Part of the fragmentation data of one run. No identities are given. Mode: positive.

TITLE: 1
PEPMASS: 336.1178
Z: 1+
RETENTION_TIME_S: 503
54.9964  2
61.9904  2
110.0638  2
116.1063  9
135.9888  2
165.1403  3
181.2183  2
205.8123  2
206.2267  2
297.1813  2
308.0872  2
336.1199  100

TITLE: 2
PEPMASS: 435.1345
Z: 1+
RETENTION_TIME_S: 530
72.9604  3
87.0908  3
107.0690  3
121.0793  4
204.9140  3
252.2606  4
265.0569  3
293.3677  4
294.6851  4
351.0685  7
369.0785  16
371.1014  4
388.0121  4
389.1066  32
394.1151  6
407.1176  100
412.1229  98
430.1339  82
435.1368  11

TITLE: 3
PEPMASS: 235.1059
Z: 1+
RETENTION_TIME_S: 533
111.0535  22
151.0389  55
152.0422  3
235.1060  100

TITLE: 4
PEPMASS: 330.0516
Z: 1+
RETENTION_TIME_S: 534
289.0238  4
307.0355  90
325.0460  100
330.0513  22

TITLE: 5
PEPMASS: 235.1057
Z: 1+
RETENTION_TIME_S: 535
111.0533  16
151.0388  44
235.1057  100

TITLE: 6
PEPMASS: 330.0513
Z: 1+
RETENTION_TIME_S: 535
289.0236  4
307.0351  66
325.0457  100
330.0508  20

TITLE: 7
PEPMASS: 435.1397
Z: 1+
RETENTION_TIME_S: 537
369.0807  5
371.0957  3
389.1062  15
394.1108  13
407.1176  54
412.1228  100
430.1336  80
435.1389  17

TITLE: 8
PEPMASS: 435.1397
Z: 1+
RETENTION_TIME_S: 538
351.0709  3
369.0818  4
371.0971  3
389.1078  18
394.1115  13
407.1185  71
412.1237  100
430.1344  76
435.1400  17

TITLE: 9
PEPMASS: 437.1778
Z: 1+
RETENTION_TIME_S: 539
191.0360  7
207.0322  5
218.0595  3
219.0677  6
224.2862  2
231.0682  2
232.0761  14
233.0827  25
246.0909  10
247.0988  5
249.0786  4
273.1155  3
274.1221  2
275.1314  2
279.1162  2
304.6944  2
311.1256  4
312.2987  2
313.0391  3
334.1667  27
352.1791  4
353.0702  4
391.1045  6
396.1134  6
408.1202  5
409.1164  29
413.1244  4
414.1227  52
432.1334  100

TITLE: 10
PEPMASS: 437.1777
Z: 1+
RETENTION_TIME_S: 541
52.9172  3
52.9481  2
60.0630  3
76.0810  5
93.9024  3
109.9822  3
185.0222  3
193.0148  5
218.0597  25
219.0675  41
231.0660  8
232.0752  41
233.0821  10
235.0605  5
237.9504  3
246.0919  4
273.1120  7
274.1213  11
290.9824  3
299.0216  10
302.3455  3
311.0226  11
313.0371  5
315.0182  5
321.2330  3
334.1659  6
353.0701  5
371.0792  3
391.1057  13
396.1125  8
408.1200  9
409.1168  65
414.1237  51
427.1245  6
432.1339  100
437.1806  20

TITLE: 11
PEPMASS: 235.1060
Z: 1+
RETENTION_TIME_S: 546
111.0533  16
151.0387  47
235.1057  100

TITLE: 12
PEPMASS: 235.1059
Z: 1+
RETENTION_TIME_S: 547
111.0535  17
151.0390  46
235.1061  100

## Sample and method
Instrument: LTQ Orbitrap Elite
This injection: run type: blank
Dataset: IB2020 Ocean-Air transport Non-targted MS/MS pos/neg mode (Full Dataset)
